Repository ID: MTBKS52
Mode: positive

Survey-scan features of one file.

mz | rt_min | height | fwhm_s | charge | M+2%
182.981 | 5.79 | 1.2e1 | 4 | - | -
165.990 | 5.79 | 4.1e0 | 5 | - | -
141.963 | 5.80 | 3.8e1 | 4 | - | -
112.015 | 5.80 | 2.4e1 | 17 | - | -
100.509 | 5.80 | 1.3e1 | 7 | - | -
145.933 | 5.80 | 1.3e1 | 4 | - | -
130.005 | 5.83 | 1.0e1 | 6 | - | -
403.153 | 5.86 | 8.1e0 | 5 | - | -
112.515 | 5.87 | 6.1e0 | 4 | - | -
154.989 | 5.88 | 1.3e1 | 5 | - | -
146.976 | 5.88 | 5.1e0 | 6 | - | -
126.959 | 5.89 | 6.1e0 | 5 | - | -
102.012 | 5.89 | 5.1e0 | 5 | - | -
329.982 | 5.89 | 3.1e1 | 2 | - | -
139.038 | 5.90 | 2.9e1 | 5 | - | -
111.988 | 5.90 | 2.1e1 | 4 | - | -
102.094 | 5.90 | 5.1e0 | 5 | - | -
439.174 | 5.92 | 7.1e0 | 3 | - | -
111.522 | 5.93 | 1.1e1 | 3 | - | -
143.956 | 5.93 | 8.7e0 | 3 | - | -
126.959 | 5.93 | 6.1e0 | 5 | - | -
159.967 | 5.94 | 1.6e1 | 7 | - | -
110.020 | 5.95 | 1.9e1 | 6 | - | -
100.507 | 5.96 | 1.1e1 | 12 | - | -
687.199 | 5.96 | 9.1e0 | 6 | - | -
117.934 | 5.96 | 7.1e0 | 3 | - | -
112.013 | 5.97 | 3.0e1 | 6 | - | -
169.980 | 5.97 | 1.7e1 | 5 | - | -
102.021 | 5.97 | 7.1e0 | 9 | - | -
112.516 | 5.97 | 5.1e0 | 3 | - | -
1464.383 | 6.02 | 5.1e0 | 5 | - | -
171.994 | 6.05 | 1.5e1 | 13 | - | -
659.195 | 6.06 | 3.4e1 | 4 | 1 | -
126.965 | 6.06 | 7.1e0 | 4 | - | -
1461.294 | 6.08 | 4.1e0 | 5 | - | -
149.018 | 6.08 | 3.0e0 | 4 | - | -
149.953 | 6.10 | 9.2e0 | 4 | - | -
102.013 | 6.11 | 5.8e0 | 4 | - | -
570.344 | 6.13 | 6.1e0 | 4 | - | -
178.992 | 6.13 | 3.0e0 | 4 | - | -
139.984 | 6.14 | 1.0e1 | 3 | - | -
100.506 | 6.14 | 1.0e1 | 4 | - | -
236.942 | 6.14 | 9.1e0 | 8 | - | -
111.520 | 6.14 | 9.1e0 | 8 | - | -
158.005 | 6.15 | 1.9e1 | 8 | - | -
112.016 | 6.16 | 3.0e1 | 21 | - | -
155.976 | 6.17 | 4.1e0 | 5 | - | -
139.026 | 6.18 | 3.0e0 | 6 | - | -
141.003 | 6.19 | 5.1e0 | 3 | - | -
114.970 | 6.21 | 1.3e1 | 5 | - | -
169.978 | 6.22 | 1.7e1 | 3 | - | -
479.122 | 6.22 | 6.1e0 | 4 | - | -
171.993 | 6.23 | 1.6e1 | 7 | - | -
241.886 | 6.23 | 1.1e1 | 4 | - | -
112.514 | 6.23 | 5.1e0 | 4 | - | -
110.019 | 6.24 | 1.8e1 | 12 | - | -
169.981 | 6.25 | 1.6e1 | 8 | - | -
100.012 | 6.25 | 4.1e0 | 4 | - | -
124.959 | 6.26 | 8.1e0 | 3 | - | -
199.984 | 6.26 | 4.3e0 | 7 | - | -
111.982 | 6.27 | 2.1e1 | 4 | - | -
102.026 | 6.27 | 9.1e0 | 7 | - | -
125.964 | 6.27 | 4.1e0 | 5 | - | -
160.968 | 6.27 | 5.3e0 | 4 | - | -
102.123 | 6.28 | 4.1e0 | 5 | - | -
112.960 | 6.30 | 1.2e1 | 6 | - | -
431.127 | 6.31 | 1.7e1 | 4 | - | -
643.367 | 6.31 | 9.5e0 | 4 | - | -
714.287 | 6.32 | 1.4e1 | 5 | - | -
145.932 | 6.33 | 1.6e1 | 6 | - | -
613.169 | 6.33 | 1.2e1 | 3 | - | -
154.994 | 6.33 | 2.0e1 | 4 | - | -
154.989 | 6.34 | 1.8e1 | 6 | - | -
155.968 | 6.36 | 6.1e0 | 5 | - | -
158.002 | 6.37 | 2.3e1 | 16 | - | -
130.013 | 6.37 | 8.1e0 | 5 | - | -
113.015 | 6.37 | 5.1e0 | 7 | - | -
255.212 | 6.38 | 1.5e1 | 5 | - | -
807.338 | 6.40 | 5.9e0 | 4 | - | -
605.312 | 6.40 | 4.1e0 | 4 | - | -
1202.978 | 6.41 | 2.0e0 | 4 | - | -
775.202 | 6.42 | 2.0e0 | 7 | - | -
159.966 | 6.44 | 2.1e1 | 4 | - | -
155.977 | 6.44 | 7.1e0 | 5 | - | -
114.072 | 6.44 | 4.1e0 | 2 | - | -
303.882 | 6.44 | 9.3e0 | 3 | - | -
110.016 | 6.45 | 2.0e1 | 5 | - | -
112.953 | 6.45 | 1.1e1 | 4 | - | -
102.012 | 6.45 | 9.1e0 | 4 | - | -
103.958 | 6.45 | 3.0e0 | 4 | - | -
100.020 | 6.46 | 5.1e0 | 4 | - | -
142.962 | 6.46 | 4.1e0 | 6 | - | -
138.979 | 6.47 | 4.1e0 | 4 | - | -
799.773 | 6.47 | 2.0e0 | 4 | - | -
171.996 | 6.48 | 1.9e1 | 6 | - | -
114.975 | 6.49 | 1.0e1 | 5 | - | -
170.975 | 6.49 | 3.0e0 | 5 | - | -
112.015 | 6.49 | 2.9e1 | 7 | - | -
201.024 | 6.49 | 3.0e0 | 4 | - | -
837.350 | 6.49 | 2.0e0 | 5 | - | -
128.032 | 6.49 | 2.0e0 | 4 | - | -
102.091 | 6.51 | 4.1e0 | 5 | - | -
100.964 | 6.52 | 2.0e0 | 3 | - | -
117.963 | 6.54 | 1.1e1 | 6 | - | -
185.041 | 6.54 | 2.0e0 | 4 | - | -
731.226 | 6.55 | 2.0e0 | 3 | - | -
149.955 | 6.55 | 1.2e1 | 8 | - | -
685.279 | 6.55 | 2.0e0 | 3 | - | -
142.969 | 6.56 | 6.1e0 | 4 | - | -
1007.259 | 6.56 | 3.0e0 | 6 | - | -
283.222 | 6.56 | 2.0e0 | 3 | - | -
113.927 | 6.56 | 2.0e0 | 3 | - | -
115.965 | 6.57 | 1.7e1 | 11 | - | -
143.044 | 6.57 | 5.2e0 | 6 | - | -
179.066 | 6.57 | 3.0e0 | 2 | - | -
100.507 | 6.58 | 1.6e1 | 10 | - | -
160.964 | 6.58 | 7.1e0 | 4 | - | -
126.962 | 6.59 | 7.1e0 | 5 | - | -
189.095 | 6.60 | 6.1e0 | 3 | - | -
114.968 | 6.60 | 1.0e1 | 7 | - | -
110.520 | 6.60 | 5.1e0 | 7 | - | -
802.293 | 6.60 | 3.0e0 | 5 | - | -
145.931 | 6.61 | 1.3e1 | 4 | - | -
138.979 | 6.61 | 9.1e0 | 3 | - | -
549.297 | 6.62 | 2.1e1 | 5 | - | -
171.151 | 6.62 | 5.1e0 | 6 | - | -
100.009 | 6.62 | 5.1e0 | 6 | - | -
112.015 | 6.63 | 3.4e1 | 3 | - | -
111.985 | 6.63 | 2.5e1 | 20 | - | -
112.965 | 6.63 | 1.2e1 | 4 | - | -
111.520 | 6.64 | 1.3e1 | 3 | - | -
236.931 | 6.64 | 6.1e0 | 4 | - | -
101.513 | 6.64 | 5.1e0 | 4 | - | -
171.993 | 6.65 | 2.4e1 | 4 | - | -
102.014 | 6.65 | 7.1e0 | 8 | - | -
102.508 | 6.65 | 3.0e0 | 4 | - | -
182.981 | 6.66 | 1.8e1 | 3 | - | -
257.224 | 6.66 | 3.0e0 | 4 | - | -
117.936 | 6.68 | 1.2e1 | 5 | - | -
177.071 | 6.69 | 3.0e0 | 4 | - | -
139.993 | 6.70 | 1.1e1 | 4 | - | -
424.051 | 6.70 | 2.0e0 | 4 | - | -
241.882 | 6.71 | 1.4e1 | 4 | - | -
109.517 | 6.71 | 2.0e0 | 4 | - | -
515.161 | 6.71 | 1.9e1 | 5 | - | -
124.962 | 6.71 | 2.0e0 | 4 | - | -
793.213 | 6.71 | 2.0e0 | 7 | - | -
101.508 | 6.72 | 5.4e0 | 6 | - | -
175.115 | 6.72 | 3.0e0 | 4 | - | -
138.978 | 6.73 | 5.1e0 | 11 | - | -
114.970 | 6.74 | 1.5e1 | 3 | - | -
102.015 | 6.75 | 9.1e0 | 3 | - | -
169.976 | 6.77 | 1.8e1 | 6 | - | -
172.000 | 6.77 | 1.5e1 | 3 | - | -
184.987 | 6.77 | 1.0e1 | 6 | - | -
112.017 | 6.78 | 3.4e1 | 29 | - | -
111.519 | 6.78 | 1.5e1 | 7 | - | -
145.929 | 6.79 | 1.2e1 | 9 | - | -
109.963 | 6.79 | 2.0e0 | 5 | - | -
565.152 | 6.80 | 5.1e0 | 3 | - | -
115.966 | 6.81 | 1.6e1 | 4 | - | -
285.172 | 6.81 | 6.1e0 | 3 | - | -
142.958 | 6.81 | 5.1e0 | 5 | - | -
129.950 | 6.82 | 4.1e0 | 5 | - | -
149.021 | 6.83 | 2.0e0 | 6 | - | -
114.965 | 6.84 | 1.4e1 | 6 | - | -
176.974 | 6.84 | 7.1e0 | 4 | - | -
158.001 | 6.86 | 1.9e1 | 4 | - | -
100.506 | 6.87 | 1.2e1 | 7 | - | -
720.264 | 6.88 | 2.0e0 | 4 | - | -
167.983 | 6.89 | 3.0e0 | 3 | - | -
154.992 | 6.90 | 2.0e1 | 7 | - | -
171.994 | 6.91 | 1.5e1 | 4 | - | -
111.523 | 6.91 | 1.0e1 | 5 | - | -
102.017 | 6.92 | 1.3e1 | 6 | - | -
275.900 | 6.92 | 8.1e0 | 4 | - | -
129.952 | 6.92 | 5.1e0 | 5 | - | -
115.968 | 6.93 | 2.0e1 | 14 | - | -
112.958 | 6.93 | 1.2e1 | 5 | - | -
143.961 | 6.93 | 9.1e0 | 5 | - | -
111.980 | 6.94 | 2.3e1 | 12 | - | -
113.015 | 6.94 | 6.1e0 | 4 | - | -
243.872 | 6.94 | 5.1e0 | 7 | - | -
208.942 | 6.95 | 6.1e0 | 4 | - | -
147.967 | 6.96 | 4.1e0 | 6 | - | -
100.510 | 6.97 | 1.4e1 | 9 | - | -
187.959 | 6.97 | 8.7e0 | 4 | - | -
131.968 | 6.97 | 6.1e0 | 2 | - | -
102.127 | 6.97 | 4.1e0 | 6 | - | -
491.124 | 6.97 | 3.0e0 | 4 | - | -
154.988 | 6.98 | 1.5e1 | 7 | - | -
117.940 | 6.98 | 6.0e0 | 4 | - | -
483.231 | 6.98 | 2.0e0 | 3 | - | -
156.972 | 6.98 | 1.6e1 | 5 | - | -
557.165 | 6.98 | 1.5e1 | 4 | - | -
130.012 | 6.98 | 8.4e0 | 4 | - | -
112.957 | 6.99 | 1.3e1 | 4 | - | -
102.025 | 7.00 | 7.1e0 | 3 | - | -
100.011 | 7.00 | 7.1e0 | 5 | - | -
491.124 | 7.01 | 3.0e0 | 4 | - | -
467.240 | 7.01 | 3.0e0 | 4 | - | -
509.149 | 7.01 | 3.0e0 | 5 | - | -
177.046 | 7.01 | 3.0e0 | 5 | - | -
166.993 | 7.01 | 2.0e0 | 4 | - | -
111.985 | 7.02 | 2.4e1 | 9 | - | -
262.868 | 7.02 | 3.0e0 | 5 | - | -
101.511 | 7.02 | 3.0e0 | 4 | - | -
169.978 | 7.04 | 1.9e1 | 6 | - | -
184.988 | 7.04 | 7.3e0 | 3 | - | -
114.081 | 7.05 | 4.1e0 | 5 | - | -
110.521 | 7.06 | 4.3e0 | 8 | - | -
156.967 | 7.07 | 1.8e1 | 13 | - | -
182.979 | 7.07 | 1.6e1 | 6 | - | -
287.879 | 7.07 | 2.0e0 | 6 | - | -
158.006 | 7.08 | 1.3e1 | 5 | - | -
110.017 | 7.09 | 2.5e1 | 30 | - | -
145.933 | 7.09 | 1.6e1 | 6 | - | -
241.879 | 7.09 | 1.0e1 | 5 | - | -
115.962 | 7.10 | 2.1e1 | 7 | - | -
100.507 | 7.10 | 1.5e1 | 9 | - | -
199.985 | 7.10 | 9.1e0 | 3 | - | -
171.999 | 7.11 | 1.5e1 | 4 | - | -
844.236 | 7.11 | 1.3e1 | 5 | - | -
112.509 | 7.11 | 4.1e0 | 6 | - | -
859.282 | 7.11 | 4.1e0 | 3 | - | -
111.523 | 7.12 | 8.1e0 | 4 | - | -
195.584 | 7.12 | 6.1e0 | 3 | - | -
715.353 | 7.13 | 3.6e1 | 4 | - | -
515.153 | 7.13 | 3.4e1 | 4 | - | -
714.376 | 7.13 | 3.1e1 | 3 | - | -
362.139 | 7.13 | 1.7e1 | 5 | - | -
100.511 | 7.13 | 1.5e1 | 6 | - | -
167.145 | 7.13 | 1.3e1 | 4 | - | -
839.265 | 7.13 | 9.1e0 | 3 | - | -
184.081 | 7.13 | 3.0e0 | 5 | - | -
360.278 | 7.14 | 3.9e1 | 5 | - | -
213.151 | 7.14 | 2.8e1 | 4 | - | -
121.105 | 7.14 | 7.1e0 | 3 | - | -
177.130 | 7.15 | 2.6e1 | 4 | - | -
135.118 | 7.15 | 1.4e1 | 4 | - | -
253.906 | 7.16 | 3.0e0 | 4 | - | -
530.082 | 7.17 | 4.1e0 | 5 | - | -
100.511 | 7.18 | 1.5e1 | 6 | - | -
163.038 | 7.18 | 1.3e1 | 5 | - | -
154.987 | 7.20 | 1.4e1 | 7 | - | -
169.979 | 7.20 | 2.4e1 | 4 | - | -
307.086 | 7.20 | 2.1e1 | 3 | - | -
114.967 | 7.21 | 1.2e1 | 3 | - | -
223.995 | 7.21 | 4.1e0 | 5 | - | -
187.973 | 7.22 | 5.1e0 | 6 | - | -
112.522 | 7.22 | 4.5e0 | 4 | - | -
111.529 | 7.23 | 6.2e0 | 4 | - | -
163.100 | 7.23 | 2.0e0 | 5 | - | -
110.020 | 7.24 | 3.0e1 | 41 | - | -
115.962 | 7.24 | 1.7e1 | 9 | - | -
125.990 | 7.24 | 3.0e0 | 6 | - | -
180.995 | 7.25 | 2.0e0 | 4 | - | -
171.994 | 7.26 | 1.5e1 | 7 | - | -
117.961 | 7.26 | 1.0e1 | 6 | - | -
140.993 | 7.26 | 9.8e0 | 5 | - | -
111.984 | 7.27 | 2.4e1 | 14 | - | -
156.970 | 7.27 | 1.5e1 | 7 | - | -
115.968 | 7.27 | 1.5e1 | 8 | - | -
135.082 | 7.28 | 6.1e0 | 3 | - | -
180.995 | 7.28 | 2.0e0 | 4 | - | -
101.067 | 7.29 | 4.1e0 | 4 | - | -
203.036 | 7.29 | 2.0e0 | 4 | - | -
130.011 | 7.30 | 1.3e1 | 4 | - | -
143.044 | 7.30 | 6.1e0 | 4 | - | -
253.897 | 7.31 | 2.0e0 | 4 | - | -
115.965 | 7.32 | 1.6e1 | 4 | - | -
158.004 | 7.33 | 2.1e1 | 13 | - | -
169.980 | 7.33 | 1.6e1 | 7 | - | -
112.958 | 7.33 | 1.3e1 | 8 | - | -
202.950 | 7.33 | 4.1e0 | 5 | - | -
160.967 | 7.34 | 4.3e0 | 4 | - | -
101.508 | 7.34 | 3.0e0 | 3 | - | -
153.009 | 7.35 | 5.4e0 | 6 | - | -
223.989 | 7.35 | 4.1e0 | 4 | - | -
102.014 | 7.36 | 9.1e0 | 10 | - | -
142.978 | 7.36 | 8.7e0 | 4 | - | -
139.994 | 7.37 | 1.6e1 | 5 | - | -
140.993 | 7.37 | 6.9e0 | 3 | - | -
1480.620 | 7.37 | 2.0e0 | 4 | - | -
241.889 | 7.37 | 2.0e1 | 5 | - | -
165.988 | 7.37 | 7.1e0 | 6 | - | -
140.955 | 7.37 | 7.1e0 | 4 | - | -
149.955 | 7.37 | 3.2e0 | 2 | - | -
130.006 | 7.38 | 1.0e1 | 4 | - | -
111.520 | 7.39 | 9.1e0 | 6 | - | -
102.034 | 7.39 | 6.4e0 | 6 | - | -
144.985 | 7.39 | 4.1e0 | 4 | - | -
102.509 | 7.41 | 3.0e0 | 4 | - | -
142.991 | 7.42 | 5.1e0 | 3 | - | -
117.935 | 7.42 | 9.1e0 | 6 | - | -
109.023 | 7.42 | 5.1e0 | 4 | - | -
249.070 | 7.42 | 2.0e0 | 4 | - | -
143.958 | 7.44 | 2.0e1 | 5 | - | -
154.990 | 7.44 | 1.6e1 | 6 | - | -
100.008 | 7.44 | 8.1e0 | 5 | - | -
149.950 | 7.45 | 8.1e0 | 2 | - | -
131.973 | 7.45 | 5.1e0 | 7 | - | -
111.986 | 7.47 | 2.6e1 | 7 | - | -
171.994 | 7.47 | 1.4e1 | 9 | - | -
127.967 | 7.47 | 5.1e0 | 10 | - | -
147.117 | 7.48 | 3.4e1 | 4 | - | -
157.999 | 7.49 | 1.6e1 | 5 | - | -
115.968 | 7.50 | 2.0e1 | 7 | - | -
182.985 | 7.50 | 1.6e1 | 7 | - | -
129.961 | 7.50 | 4.1e0 | 6 | - | -
511.209 | 7.50 | 4.1e0 | 3 | - | -
165.986 | 7.51 | 6.4e0 | 5 | - | -
141.001 | 7.51 | 6.1e0 | 6 | - | -
154.965 | 7.52 | 8.1e0 | 4 | - | -
143.962 | 7.53 | 1.9e1 | 5 | - | -
111.524 | 7.53 | 1.3e1 | 5 | - | -
527.147 | 7.53 | 3.0e0 | 4 | - | -
169.979 | 7.53 | 1.7e1 | 5 | - | -
112.962 | 7.53 | 1.4e1 | 3 | - | -
313.239 | 7.54 | 1.1e1 | 4 | - | -
241.193 | 7.54 | 8.1e0 | 5 | - | -
183.143 | 7.54 | 7.1e0 | 4 | - | -
133.100 | 7.55 | 1.9e1 | 3 | - | -
171.103 | 7.55 | 1.8e1 | 3 | - | -
163.111 | 7.55 | 1.0e1 | 5 | - | -
267.066 | 7.56 | 3.5e1 | 4 | - | -
135.119 | 7.56 | 2.5e1 | 4 | - | -
139.996 | 7.56 | 1.7e1 | 4 | - | -
145.929 | 7.56 | 1.4e1 | 7 | - | -
407.163 | 7.57 | 6.1e0 | 5 | - | -
367.157 | 7.59 | 2.0e1 | 6 | - | -
114.969 | 7.59 | 1.1e1 | 6 | - | -
115.963 | 7.59 | 1.0e1 | 4 | - | -
130.007 | 7.59 | 8.1e0 | 3 | - | -
111.984 | 7.60 | 1.7e1 | 5 | - | -
156.964 | 7.60 | 1.4e1 | 3 | - | -
296.234 | 7.61 | 2.8e1 | 5 | - | -
717.410 | 7.63 | 1.5e1 | 2 | - | -
111.522 | 7.64 | 1.1e1 | 5 | - | -
133.104 | 7.65 | 2.7e1 | 3 | - | -
169.982 | 7.65 | 2.1e1 | 5 | - | -
159.971 | 7.65 | 2.1e1 | 4 | - | -
484.242 | 7.65 | 2.0e1 | 3 | - | -
119.085 | 7.65 | 2.0e1 | 4 | - | -
167.148 | 7.65 | 1.3e1 | 4 | - | -
348.274 | 7.65 | 9.1e0 | 4 | - | -
485.247 | 7.66 | 2.8e1 | 4 | - | -
137.132 | 7.66 | 2.4e1 | 5 | - | -
121.102 | 7.66 | 1.5e1 | 4 | - | -
109.103 | 7.66 | 6.1e0 | 3 | - | -
149.959 | 7.67 | 5.1e0 | 5 | - | -
126.950 | 7.67 | 3.0e0 | 4 | - | -
123.085 | 7.68 | 8.1e0 | 6 | - | -
113.093 | 7.68 | 5.1e0 | 3 | - | -
371.014 | 7.68 | 4.1e0 | 4 | - | -
140.995 | 7.69 | 7.8e0 | 5 | - | -
159.966 | 7.70 | 1.6e1 | 3 | - | -
160.965 | 7.70 | 4.1e0 | 3 | - | -
111.985 | 7.70 | 2.2e1 | 4 | - | -
270.087 | 7.70 | 1.5e1 | 3 | - | -
114.975 | 7.70 | 8.6e0 | 4 | - | -
131.973 | 7.71 | 8.1e0 | 3 | - | -
125.099 | 7.71 | 4.1e0 | 3 | - | -
101.078 | 7.72 | 5.2e0 | 4 | - | -
452.239 | 7.72 | 5.1e0 | 3 | - | -
100.960 | 7.73 | 5.1e0 | 3 | - | -
141.091 | 7.73 | 3.0e0 | 4 | - | -
259.896 | 7.73 | 3.0e0 | 4 | - | -
271.081 | 7.74 | 3.2e1 | 3 | - | -
137.967 | 7.75 | 4.1e0 | 4 | - | -
130.012 | 7.76 | 9.1e0 | 5 | - | -
178.989 | 7.76 | 3.0e0 | 4 | - | -
137.986 | 7.77 | 7.1e0 | 4 | - | -
128.036 | 7.77 | 2.0e0 | 4 | - | -
139.993 | 7.78 | 1.4e1 | 4 | - | -
115.965 | 7.79 | 2.2e1 | 6 | - | -
143.038 | 7.79 | 4.1e0 | 4 | - | -
112.519 | 7.80 | 6.1e0 | 6 | - | -
153.015 | 7.80 | 3.0e0 | 2 | - | -
148.962 | 7.81 | 3.0e0 | 4 | - | -
102.506 | 7.81 | 2.0e0 | 3 | - | -
169.980 | 7.81 | 1.7e1 | 7 | - | -
117.956 | 7.81 | 1.2e1 | 6 | - | -
153.982 | 7.83 | 4.1e0 | 6 | - | -
112.961 | 7.84 | 1.8e1 | 4 | - | -
100.012 | 7.84 | 6.9e0 | 8 | - | -
154.987 | 7.85 | 1.7e1 | 5 | - | -
156.963 | 7.85 | 1.3e1 | 4 | - | -
159.965 | 7.86 | 1.8e1 | 4 | - | -
171.991 | 7.87 | 1.7e1 | 4 | - | -
113.012 | 7.87 | 8.1e0 | 3 | - | -
155.965 | 7.87 | 4.1e0 | 6 | - | -
115.967 | 7.88 | 1.5e1 | 4 | - | -
160.974 | 7.88 | 3.0e0 | 4 | - | -
257.228 | 7.91 | 2.1e1 | 8 | - | -
513.292 | 7.91 | 1.5e1 | 3 | - | -
551.306 | 7.91 | 1.4e1 | 5 | - | -
299.240 | 7.91 | 1.4e1 | 5 | - | -
532.307 | 7.91 | 1.3e1 | 3 | - | -
102.131 | 7.91 | 5.1e0 | 4 | - | -
